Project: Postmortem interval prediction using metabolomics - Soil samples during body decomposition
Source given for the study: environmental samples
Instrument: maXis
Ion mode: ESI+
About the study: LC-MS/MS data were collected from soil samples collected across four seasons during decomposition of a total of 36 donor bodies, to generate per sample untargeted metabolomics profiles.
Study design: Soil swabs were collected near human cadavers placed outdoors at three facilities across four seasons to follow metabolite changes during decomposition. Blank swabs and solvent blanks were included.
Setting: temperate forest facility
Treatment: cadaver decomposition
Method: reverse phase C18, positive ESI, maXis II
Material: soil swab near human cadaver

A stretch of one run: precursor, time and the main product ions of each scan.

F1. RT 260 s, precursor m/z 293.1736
91.058 [704]
93.071 [1418]
123.044 [2622]
151.065 [511]
157.091 [851]
165.091 [545]
177.088 [1180]
178.082 [726]
179.146 [568]
179.999 [545]
183.075 [1089]
183.101 [1680]
221.076 [692]
231.205 [590]
235.053 [670]
235.098 [579]
235.120 [704]
236.139 [579]
251.168 [545]
262.174 [635]
275.167 [511]
275.215 [931]
276.184 [862]
277.211 [1192]
289.033 [624]
291.104 [704]
291.154 [1624]
293.170 [10000]

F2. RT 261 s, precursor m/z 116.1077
105.935 [1017]
116.110 [10000]

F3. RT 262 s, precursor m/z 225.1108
83.091 [9613]
86.103 [8202]
91.054 [3846]
95.080 [6794]
107.073 [7436]
109.100 [6922]
124.079 [5000]
133.095 [5383]
135.088 [6922]
139.125 [7819]
140.073 [2564]
148.992 [7049]
157.092 [8716]
166.098 [10000]
171.064 [6539]
179.082 [4613]
192.976 [4872]
198.027 [6280]
207.107 [4358]
207.131 [9745]
207.174 [6407]
209.132 [5642]
209.156 [8461]
210.029 [1538]
215.042 [3588]
223.076 [5128]

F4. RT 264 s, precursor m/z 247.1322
81.051 [270]
109.067 [318]
115.117 [515]
124.090 [510]
125.061 [438]
132.116 [306]
137.128 [312]
161.080 [312]
166.047 [186]
168.155 [480]
169.124 [282]
181.047 [558]
187.079 [480]
189.122 [222]
201.052 [216]
208.105 [210]
213.152 [192]
229.176 [108]
235.082 [198]
236.002 [210]
236.092 [378]
247.130 [10000]

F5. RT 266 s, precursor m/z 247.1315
115.948 [348]
124.027 [122]
124.090 [592]
125.086 [386]
165.123 [315]
169.096 [399]
179.112 [167]
186.158 [238]
189.010 [309]
217.013 [122]
228.176 [212]
231.092 [180]
247.131 [10000]

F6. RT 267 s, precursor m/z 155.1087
91.057 [454]
95.051 [495]
107.087 [594]
109.000 [470]
109.065 [429]
109.102 [10000]
110.104 [627]
113.060 [479]
124.083 [446]
125.088 [479]
131.972 [536]
137.047 [586]
137.074 [875]
137.096 [3252]
145.002 [578]
155.107 [4390]

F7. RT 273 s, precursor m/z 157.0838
95.090 [881]
97.068 [785]
97.101 [1088]
110.104 [1570]
111.081 [840]
111.098 [799]
121.077 [551]
139.112 [4531]
140.121 [771]
157.083 [10000]

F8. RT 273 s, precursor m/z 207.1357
80.940 [583]
82.870 [264]
125.065 [818]
164.916 [250]
165.128 [361]
176.139 [486]
177.059 [721]
196.974 [721]
203.064 [707]
207.134 [10000]

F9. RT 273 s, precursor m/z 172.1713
102.088 [828]
105.019 [657]
107.087 [619]
113.058 [495]
136.120 [152]
152.972 [390]
153.067 [124]
155.103 [381]
157.026 [495]
172.169 [10000]

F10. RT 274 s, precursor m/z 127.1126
83.089 [2297]
109.102 [6216]
110.104 [2135]
127.113 [10000]

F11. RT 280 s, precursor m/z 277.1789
95.075 [300]
109.101 [323]
112.026 [84]
121.028 [257]
121.091 [234]
136.110 [211]
137.133 [206]
148.939 [309]
149.019 [211]
149.127 [384]
165.075 [281]
174.152 [80]
178.083 [323]
180.102 [136]
180.139 [1442]
185.148 [84]
191.065 [206]
195.179 [300]
236.162 [220]
249.065 [300]
255.077 [262]
277.178 [10000]

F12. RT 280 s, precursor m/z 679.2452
177.095 [316]
293.140 [474]
331.179 [360]
333.174 [523]
335.182 [1116]
335.221 [751]
336.153 [306]
336.180 [390]
337.103 [7300]
338.107 [1171]
353.089 [2366]
365.134 [10000]
365.201 [469]
366.134 [2069]
367.109 [311]
367.140 [845]
367.194 [306]
415.233 [311]
435.231 [306]

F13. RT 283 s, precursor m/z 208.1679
107.091 [1931]
121.073 [1782]
208.169 [10000]

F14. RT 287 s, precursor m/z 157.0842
97.061 [772]
110.103 [1023]
111.122 [734]
117.097 [1197]
139.076 [888]
139.110 [2490]
140.107 [1139]
157.085 [10000]

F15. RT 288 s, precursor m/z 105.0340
95.050 [1053]
105.035 [10000]

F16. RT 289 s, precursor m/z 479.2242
109.026 [316]
211.048 [370]
213.132 [308]
219.157 [406]
231.056 [419]
231.091 [361]
233.011 [388]
233.077 [10000]
234.084 [1440]
235.141 [477]
263.124 [392]
269.134 [3374]
270.139 [789]
477.295 [321]

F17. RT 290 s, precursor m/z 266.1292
89.024 [6626]
99.085 [8831]
135.119 [3508]
145.083 [9610]
163.076 [5584]
163.151 [4547]
166.866 [2729]
173.084 [5457]
173.124 [5457]
174.087 [5847]
175.088 [8052]
183.005 [5715]
209.116 [5457]
210.142 [6753]
217.760 [2339]
219.017 [10000]
219.051 [4416]
223.168 [6236]
237.099 [9873]
247.155 [4936]
247.235 [9221]
248.150 [6626]
248.175 [6494]
249.132 [6363]
249.181 [4805]

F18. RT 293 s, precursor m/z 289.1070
99.049 [7139]
109.103 [7031]
123.039 [5054]
136.071 [10000]
160.099 [4614]
175.017 [5492]
181.122 [7471]
209.156 [5383]
211.040 [6153]
215.033 [5824]
228.176 [5383]
229.078 [3844]
230.129 [6153]
233.074 [5712]
235.174 [4393]
235.204 [5932]
237.960 [1428]
245.087 [3844]
248.142 [6041]
249.021 [5824]
249.144 [4176]
253.186 [6699]
261.085 [4285]
263.210 [8902]
269.215 [5275]
272.183 [4725]
272.239 [7689]
279.134 [4834]

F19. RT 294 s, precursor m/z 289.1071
120.088 [508]
142.073 [481]
164.151 [1096]
171.111 [1577]
175.107 [909]
176.843 [508]
179.110 [1123]
207.067 [615]
211.068 [989]
227.088 [989]
237.140 [1498]
245.184 [909]
249.196 [856]
253.196 [1337]
255.221 [1096]
283.131 [1444]
289.105 [10000]

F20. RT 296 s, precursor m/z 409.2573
125.097 [422]
173.104 [536]
191.111 [495]
197.032 [454]
205.133 [552]
209.157 [414]
215.144 [471]
219.140 [422]
222.124 [528]
233.082 [471]
233.161 [414]
245.079 [463]
247.171 [495]
250.194 [422]
267.030 [430]
269.143 [487]
271.178 [771]
276.209 [511]
295.161 [479]
309.185 [487]
347.157 [536]
355.217 [414]
367.204 [674]
369.159 [804]
385.275 [593]
393.242 [495]
407.272 [438]
409.256 [10000]

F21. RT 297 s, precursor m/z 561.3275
125.092 [2202]
139.083 [1747]
189.114 [6893]
213.115 [4139]
221.104 [1867]
227.124 [9068]
231.121 [2154]
245.128 [5599]
246.141 [1891]
247.109 [2130]
249.138 [2560]
337.076 [2130]
337.108 [4882]
337.185 [1843]
338.106 [2895]
355.216 [4713]
369.232 [2991]
373.226 [10000]
383.180 [1939]
387.223 [4786]
401.213 [6893]
415.220 [3087]
415.252 [2321]
416.225 [2058]
525.296 [4139]
543.309 [7442]
544.291 [2345]
559.340 [3686]

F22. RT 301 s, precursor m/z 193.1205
87.053 [9242]
105.038 [5455]
135.082 [10000]
165.132 [5758]
175.144 [10000]

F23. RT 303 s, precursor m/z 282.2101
97.022 [3154]
99.082 [2996]
103.070 [3208]
133.082 [4277]
135.121 [2996]
157.089 [2727]
160.979 [2620]
163.081 [3958]
182.130 [2512]
185.158 [3530]
193.094 [3154]
198.057 [2566]
207.088 [4119]
220.859 [3208]
224.154 [3743]
233.102 [2566]
237.194 [4438]
240.102 [2620]
243.086 [3315]
247.248 [4707]
251.124 [2942]
252.120 [2673]
261.095 [2888]
263.224 [2888]
264.197 [5991]
265.171 [10000]
265.254 [4385]
268.091 [2566]

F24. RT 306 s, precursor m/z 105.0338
104.912 [1070]
105.034 [10000]
105.077 [1985]

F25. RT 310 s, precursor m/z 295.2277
95.088 [7082]
109.090 [2488]
113.051 [2631]
115.032 [2010]
141.124 [2058]
150.081 [2345]
161.099 [4164]
163.104 [2058]
173.133 [2106]
174.118 [2441]
177.134 [3063]
189.112 [2918]
195.003 [2871]
196.992 [2441]
197.007 [2441]
205.190 [2729]
231.210 [2488]
233.056 [2584]
251.193 [2249]
259.218 [3207]
260.246 [2298]
272.091 [2392]
277.174 [2488]
277.218 [10000]
278.179 [2202]
279.214 [4164]
279.245 [4117]
293.175 [1866]

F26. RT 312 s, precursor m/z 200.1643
85.062 [1407]
88.110 [1306]
95.078 [955]
99.076 [2438]
121.083 [1583]
137.133 [1885]
141.075 [829]
159.136 [1558]
163.141 [1130]
181.113 [402]
183.127 [1030]
183.143 [1407]
200.168 [10000]

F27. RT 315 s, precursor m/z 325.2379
94.076 [674]
99.071 [1128]
105.071 [715]
107.085 [991]
111.114 [867]
113.098 [770]
138.104 [688]
140.101 [770]
147.116 [701]
154.091 [701]
155.111 [1967]
159.112 [660]
177.170 [784]
207.086 [674]
209.121 [1266]
223.204 [2379]
223.237 [729]
251.196 [1031]
251.214 [743]
265.239 [1306]
275.188 [894]
291.128 [784]
305.180 [674]
307.041 [880]
307.236 [963]
323.197 [1251]
323.261 [743]
325.241 [10000]

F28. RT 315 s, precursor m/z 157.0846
82.070 [1827]
95.089 [1899]
139.111 [2903]
157.085 [10000]

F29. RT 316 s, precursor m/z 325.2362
95.061 [1591]
96.086 [1237]
121.103 [2146]
123.009 [1768]
124.107 [1288]
125.093 [1818]
137.095 [1818]
153.100 [1262]
154.144 [1515]
155.092 [2450]
159.108 [1313]
167.111 [1389]
181.080 [1414]
209.151 [1262]
229.132 [1616]
233.043 [1666]
233.201 [1490]
251.169 [2703]
251.206 [3333]
256.261 [1465]
274.138 [1364]
289.207 [1313]
305.211 [1616]
307.200 [2751]
307.232 [1288]
323.178 [2323]
323.222 [3081]
325.240 [10000]

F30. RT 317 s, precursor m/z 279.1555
93.074 [1700]
107.087 [1949]
121.108 [950]
131.091 [1450]
133.106 [1525]
135.071 [1125]
163.106 [1274]
175.149 [1600]
177.168 [1324]
179.111 [1200]
181.097 [1324]
181.127 [2600]
189.119 [950]
219.077 [1801]
220.218 [1300]
229.185 [1625]
233.142 [1025]
233.227 [3076]
234.139 [1125]
241.198 [1200]
259.211 [1425]
261.201 [1075]
261.225 [2150]
262.202 [1400]
263.155 [2050]
277.133 [1400]
277.204 [2075]
279.157 [10000]
